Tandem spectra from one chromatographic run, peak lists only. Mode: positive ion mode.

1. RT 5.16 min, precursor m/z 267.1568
125.101 Th / 9152
155.148 Th / 6025
163.077 Th / 9639
189.134 Th / 6266
192.086 Th / 7829
232.063 Th / 7950
249.128 Th / 8431
251.166 Th / 6867
260.080 Th / 10000
265.172 Th / 8792

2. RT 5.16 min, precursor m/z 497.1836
261.079 Th / 3283
261.102 Th / 6834
277.068 Th / 10000
311.272 Th / 3071
337.105 Th / 7198
338.115 Th / 2741
375.141 Th / 4518
478.298 Th / 2710
495.262 Th / 5632
495.328 Th / 3826

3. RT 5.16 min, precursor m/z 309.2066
111.077 Th / 4603
121.032 Th / 4974
122.974 Th / 3441
125.056 Th / 3441
175.101 Th / 3652
193.098 Th / 5029
291.190 Th / 9366
293.190 Th / 5080
307.187 Th / 10000
307.245 Th / 2964

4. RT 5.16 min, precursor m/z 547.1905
151.078 Th / 533
233.076 Th / 1838
261.108 Th / 836
335.221 Th / 1097
336.222 Th / 1028
337.107 Th / 10000
338.105 Th / 2217
510.296 Th / 511
545.260 Th / 544
545.323 Th / 714

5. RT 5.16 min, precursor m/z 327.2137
175.095 Th / 3652
181.094 Th / 3445
211.136 Th / 3528
247.207 Th / 3320
275.197 Th / 4690
292.204 Th / 3860
293.161 Th / 3403
293.211 Th / 10000
309.235 Th / 4482
325.181 Th / 4980

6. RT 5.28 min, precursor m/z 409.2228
109.101 Th / 1740
148.063 Th / 1498
155.048 Th / 1476
235.216 Th / 1807
261.167 Th / 1564
347.221 Th / 1630
385.171 Th / 2291
386.208 Th / 1652
407.245 Th / 6519
409.224 Th / 10000

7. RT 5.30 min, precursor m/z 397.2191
99.077 Th / 935
161.097 Th / 1097
180.145 Th / 867
209.097 Th / 813
211.134 Th / 1003
238.156 Th / 948
305.208 Th / 1003
395.125 Th / 922
395.232 Th / 1152
397.215 Th / 10000

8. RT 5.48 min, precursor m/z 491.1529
105.033 Th / 5474
149.064 Th / 3877
160.990 Th / 2231
267.055 Th / 1514
285.067 Th / 2576
334.094 Th / 10000
389.093 Th / 2576
390.073 Th / 1514
475.103 Th / 4448
476.123 Th / 1620

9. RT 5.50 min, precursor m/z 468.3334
149.065 Th / 2693
175.073 Th / 1628
189.108 Th / 1697
254.192 Th / 1628
305.212 Th / 1720
434.324 Th / 2036
450.239 Th / 1606
451.280 Th / 2126
466.275 Th / 2466
468.332 Th / 10000

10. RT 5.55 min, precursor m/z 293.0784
171.098 Th / 1176
180.136 Th / 1067
194.127 Th / 1302
208.126 Th / 1230
215.031 Th / 1085
269.095 Th / 1103
273.134 Th / 1085
275.161 Th / 1501
275.186 Th / 1284
293.080 Th / 10000

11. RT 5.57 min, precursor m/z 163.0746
105.016 Th / 1013
105.032 Th / 1078
121.027 Th / 507
163.078 Th / 10000

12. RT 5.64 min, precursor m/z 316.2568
105.034 Th / 1185
109.103 Th / 181
139.113 Th / 251
149.060 Th / 10000
150.064 Th / 1138
175.095 Th / 239
279.232 Th / 1283
280.239 Th / 279
297.240 Th / 610
298.232 Th / 205

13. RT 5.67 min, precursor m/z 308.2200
125.103 Th / 1271
145.087 Th / 1252
164.102 Th / 1786
192.142 Th / 2817
277.218 Th / 1583
290.212 Th / 6318
291.180 Th / 1197
293.187 Th / 2100
293.214 Th / 3130
308.216 Th / 10000

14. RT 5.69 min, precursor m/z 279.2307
81.065 Th / 3743
83.086 Th / 1556
93.070 Th / 3046
95.070 Th / 3410
107.082 Th / 2716
111.121 Th / 2119
131.088 Th / 1688
161.132 Th / 1623
260.194 Th / 1887
279.227 Th / 10000

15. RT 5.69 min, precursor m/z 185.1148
145.112 Th / 482
153.024 Th / 606
185.115 Th / 10000

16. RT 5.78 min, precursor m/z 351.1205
147.124 Th / 822
149.060 Th / 785
163.071 Th / 809
167.102 Th / 688
211.067 Th / 676
235.176 Th / 701
272.205 Th / 688
333.214 Th / 1075
349.235 Th / 978
351.125 Th / 10000

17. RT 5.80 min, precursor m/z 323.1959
137.001 Th / 4824
155.009 Th / 2085
193.068 Th / 2085
208.178 Th / 808
211.077 Th / 4924
217.143 Th / 797
249.123 Th / 1310
267.136 Th / 6025
268.144 Th / 1201
323.192 Th / 10000

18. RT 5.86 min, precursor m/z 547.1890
175.095 Th / 438
233.035 Th / 540
233.077 Th / 1748
261.112 Th / 1742
337.017 Th / 518
337.102 Th / 10000
338.105 Th / 1353
544.301 Th / 588
545.306 Th / 1047
545.355 Th / 823

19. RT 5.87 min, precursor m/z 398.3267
85.028 Th / 1923
117.071 Th / 899
175.040 Th / 1070
175.135 Th / 1024
233.166 Th / 868
296.296 Th / 853
337.112 Th / 992
361.082 Th / 915
396.255 Th / 1194
398.326 Th / 10000

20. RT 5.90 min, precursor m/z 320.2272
105.028 Th / 443
166.116 Th / 601
229.072 Th / 485
261.002 Th / 485
284.208 Th / 580
301.154 Th / 1445
301.214 Th / 6135
302.215 Th / 527
318.214 Th / 770
320.226 Th / 10000

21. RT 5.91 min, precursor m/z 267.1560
97.107 Th / 1310
111.084 Th / 1406
111.102 Th / 1387
113.090 Th / 2023
125.078 Th / 1387
135.079 Th / 1292
138.138 Th / 1156
155.108 Th / 1599
161.088 Th / 1252
267.157 Th / 10000

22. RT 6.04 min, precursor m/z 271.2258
83.091 Th / 6556
95.081 Th / 6221
97.103 Th / 5778
122.095 Th / 7223
129.091 Th / 6668
161.136 Th / 10000
163.084 Th / 7111
177.167 Th / 7442
195.138 Th / 6776
236.200 Th / 5666

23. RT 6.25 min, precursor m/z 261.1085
89.062 Th / 268
147.106 Th / 233
151.148 Th / 215
155.099 Th / 290
165.144 Th / 382
201.171 Th / 220
221.092 Th / 224
225.151 Th / 237
245.222 Th / 264
261.109 Th / 10000

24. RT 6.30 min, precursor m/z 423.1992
182.994 Th / 908
235.139 Th / 784
256.146 Th / 739
368.126 Th / 784
368.184 Th / 846
407.307 Th / 721
407.337 Th / 970
421.236 Th / 704
421.271 Th / 1033
423.204 Th / 10000

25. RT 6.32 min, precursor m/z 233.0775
149.138 Th / 457
196.149 Th / 252
216.024 Th / 392
233.078 Th / 10000

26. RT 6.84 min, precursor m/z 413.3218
120.081 Th / 183
130.047 Th / 240
231.059 Th / 186
271.164 Th / 215
329.136 Th / 192
355.277 Th / 286
395.350 Th / 183
411.307 Th / 332
411.366 Th / 598
413.322 Th / 10000

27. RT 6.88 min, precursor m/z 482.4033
89.059 Th / 1285
133.088 Th / 1218
283.172 Th / 2200
465.374 Th / 10000
466.366 Th / 3047
467.385 Th / 981
479.399 Th / 1100
480.375 Th / 947
480.399 Th / 1015
482.399 Th / 6768

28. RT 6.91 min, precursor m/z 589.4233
163.051 Th / 157
290.177 Th / 155
383.243 Th / 253
397.365 Th / 164
443.376 Th / 140
531.398 Th / 157
587.263 Th / 182
587.358 Th / 199
587.411 Th / 321
589.422 Th / 10000

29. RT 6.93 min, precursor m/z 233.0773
232.101 Th / 80
233.040 Th / 1552
233.078 Th / 10000
233.230 Th / 364

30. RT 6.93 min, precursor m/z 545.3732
111.042 Th / 4039
129.050 Th / 3750
201.104 Th / 3413
255.194 Th / 8175
273.202 Th / 5427
327.252 Th / 9078
337.100 Th / 10000
345.262 Th / 4663
401.222 Th / 2900
473.306 Th / 7063

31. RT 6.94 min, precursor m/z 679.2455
337.104 Th / 4644
338.118 Th / 689
355.285 Th / 163
365.054 Th / 611
365.135 Th / 10000
366.138 Th / 2046
367.145 Th / 378
367.249 Th / 153
369.310 Th / 148
677.477 Th / 5605

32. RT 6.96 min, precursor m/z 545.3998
201.106 Th / 251
255.200 Th / 215
273.211 Th / 219
327.249 Th / 427
328.242 Th / 251
337.103 Th / 1216
345.266 Th / 239
473.311 Th / 288
543.373 Th / 254
545.399 Th / 10000

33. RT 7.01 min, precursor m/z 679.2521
195.104 Th / 235
243.077 Th / 183
337.103 Th / 4719
338.107 Th / 933
365.134 Th / 9868
366.138 Th / 2717
367.136 Th / 370
645.440 Th / 185
663.455 Th / 172
677.475 Th / 10000

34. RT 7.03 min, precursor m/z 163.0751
105.036 Th / 3943
163.073 Th / 10000

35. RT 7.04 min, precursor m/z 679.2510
243.092 Th / 173
337.103 Th / 4377
338.108 Th / 1024
339.104 Th / 163
365.032 Th / 173
365.134 Th / 10000
366.138 Th / 2158
367.145 Th / 278
677.167 Th / 187
677.478 Th / 3401

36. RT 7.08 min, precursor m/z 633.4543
100.076 Th / 732
117.093 Th / 678
307.234 Th / 710
318.185 Th / 1367
337.106 Th / 3906
338.114 Th / 904
615.448 Th / 678
631.325 Th / 678
631.423 Th / 2722
633.454 Th / 10000

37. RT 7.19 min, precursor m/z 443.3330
179.059 Th / 897
233.082 Th / 1058
239.181 Th / 1196
259.044 Th / 823
287.199 Th / 865
288.206 Th / 1025
409.334 Th / 1165
423.347 Th / 951
425.339 Th / 2747
443.335 Th / 10000

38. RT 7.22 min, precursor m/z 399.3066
85.096 Th / 481
123.056 Th / 585
180.128 Th / 481
323.239 Th / 513
323.291 Th / 521
327.295 Th / 489
379.339 Th / 641
380.318 Th / 561
381.300 Th / 489
399.304 Th / 10000

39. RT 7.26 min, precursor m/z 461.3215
123.118 Th / 578
169.087 Th / 525
276.281 Th / 511
311.270 Th / 498
443.315 Th / 505
458.359 Th / 631
459.271 Th / 1049
459.312 Th / 664
459.342 Th / 856
461.321 Th / 10000

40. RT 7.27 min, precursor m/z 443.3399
99.048 Th / 3837
147.117 Th / 3983
259.008 Th / 3254
271.204 Th / 3496
409.345 Th / 4420
423.313 Th / 3254
427.321 Th / 3496
427.362 Th / 4029
441.243 Th / 4516
441.319 Th / 10000

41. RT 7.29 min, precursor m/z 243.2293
95.090 Th / 7384
99.082 Th / 10000
200.183 Th / 5692
201.185 Th / 7844
219.200 Th / 4921
225.149 Th / 9229
226.141 Th / 5846

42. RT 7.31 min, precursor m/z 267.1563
96.046 Th / 681
123.097 Th / 837
127.077 Th / 1361
209.116 Th / 646
250.157 Th / 751
251.173 Th / 995
251.234 Th / 715
265.136 Th / 1064
265.240 Th / 715
267.155 Th / 10000

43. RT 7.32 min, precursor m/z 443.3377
137.131 Th / 3808
287.188 Th / 5569
354.303 Th / 4319
425.297 Th / 4546
425.348 Th / 5967
427.322 Th / 10000
441.243 Th / 5060
441.295 Th / 7333
441.322 Th / 8981
441.364 Th / 5000

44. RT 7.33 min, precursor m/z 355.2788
118.091 Th / 648
123.114 Th / 1198
265.204 Th / 673
265.248 Th / 1149
313.292 Th / 734
331.306 Th / 2372
333.312 Th / 758
337.249 Th / 807
353.264 Th / 892
355.282 Th / 10000

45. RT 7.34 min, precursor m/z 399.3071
155.141 Th / 713
163.154 Th / 1272
191.055 Th / 592
219.002 Th / 625
383.250 Th / 636
397.244 Th / 877
397.288 Th / 1536
397.326 Th / 1633
397.367 Th / 691
399.311 Th / 10000

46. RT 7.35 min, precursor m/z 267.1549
129.088 Th / 883
245.076 Th / 517
265.139 Th / 750
267.158 Th / 10000

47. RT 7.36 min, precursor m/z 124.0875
92.657 Th / 571
124.087 Th / 10000

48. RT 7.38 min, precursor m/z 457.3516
95.093 Th / 856
112.039 Th / 808
177.160 Th / 856
414.171 Th / 1049
421.336 Th / 784
437.324 Th / 833
441.380 Th / 1423
455.297 Th / 1061
455.354 Th / 2051
457.352 Th / 10000

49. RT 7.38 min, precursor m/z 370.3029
95.051 Th / 1241
163.055 Th / 640
193.180 Th / 652
243.237 Th / 729
269.181 Th / 652
271.177 Th / 627
308.117 Th / 831
351.300 Th / 908
368.241 Th / 844
370.298 Th / 10000

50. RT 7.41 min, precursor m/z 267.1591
135.116 Th / 1870
139.111 Th / 840
147.071 Th / 1164
185.157 Th / 992
195.157 Th / 1088
223.207 Th / 1260
227.185 Th / 744
250.144 Th / 801
251.240 Th / 1947
267.156 Th / 10000

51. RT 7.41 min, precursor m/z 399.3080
117.046 Th / 930
161.135 Th / 605
215.167 Th / 571
227.117 Th / 649
247.206 Th / 594
383.325 Th / 649
397.240 Th / 672
397.293 Th / 941
397.336 Th / 1714
399.312 Th / 10000

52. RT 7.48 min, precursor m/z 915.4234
259.041 Th / 698
315.097 Th / 1150
443.182 Th / 405
499.239 Th / 360
545.259 Th / 371
601.146 Th / 648
601.306 Th / 10000
602.316 Th / 3367
603.319 Th / 477
603.358 Th / 341

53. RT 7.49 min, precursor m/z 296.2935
95.088 Th / 1207
111.117 Th / 1008
125.089 Th / 1107
128.103 Th / 1207
169.116 Th / 1719
171.071 Th / 1008
189.096 Th / 926
226.911 Th / 859
277.220 Th / 1868
296.294 Th / 10000

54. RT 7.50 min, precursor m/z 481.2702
185.116 Th / 1598
228.142 Th / 1111
267.154 Th / 1141
279.232 Th / 1187
341.112 Th / 4673
367.118 Th / 1035
423.191 Th / 1339
479.265 Th / 5708
479.350 Th / 1157
481.267 Th / 10000

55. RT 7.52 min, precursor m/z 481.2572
125.062 Th / 2839
195.050 Th / 2839
242.113 Th / 2839
341.107 Th / 10000
365.130 Th / 3276
401.325 Th / 3101
405.262 Th / 2882
419.344 Th / 3321
479.253 Th / 3932
479.356 Th / 3145

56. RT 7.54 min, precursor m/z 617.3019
259.036 Th / 799
269.135 Th / 2209
275.025 Th / 461
315.094 Th / 1438
331.085 Th / 434
389.167 Th / 1100
561.244 Th / 543
614.436 Th / 429
615.443 Th / 904
617.301 Th / 10000

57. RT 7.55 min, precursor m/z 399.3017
105.033 Th / 912
109.064 Th / 822
243.213 Th / 792
321.319 Th / 1121
363.246 Th / 822
380.278 Th / 807
380.313 Th / 4006
381.301 Th / 897
397.291 Th / 1869
399.307 Th / 10000

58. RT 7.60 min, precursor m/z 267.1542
221.173 Th / 798
248.219 Th / 994
249.134 Th / 617
251.204 Th / 723
265.162 Th / 813
265.240 Th / 738
267.154 Th / 10000

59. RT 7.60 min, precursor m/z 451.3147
140.076 Th / 1725
251.035 Th / 1074
273.218 Th / 1119
321.214 Th / 1028
413.338 Th / 1498
432.376 Th / 1437
449.257 Th / 1907
449.311 Th / 1891
449.360 Th / 1483
451.313 Th / 10000

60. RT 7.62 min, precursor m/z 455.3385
127.151 Th / 1638
177.032 Th / 1656
197.096 Th / 1638
269.227 Th / 1792
313.264 Th / 2600
339.272 Th / 2081
413.189 Th / 1735
437.337 Th / 4585
453.321 Th / 2812
455.337 Th / 10000

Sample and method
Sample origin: Homo sapiens
Acquired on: maXis
Extract: 80% methanol
Clinical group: deceased
Material: skin swab
Treatment: decomposition of donor body outdoors
Method: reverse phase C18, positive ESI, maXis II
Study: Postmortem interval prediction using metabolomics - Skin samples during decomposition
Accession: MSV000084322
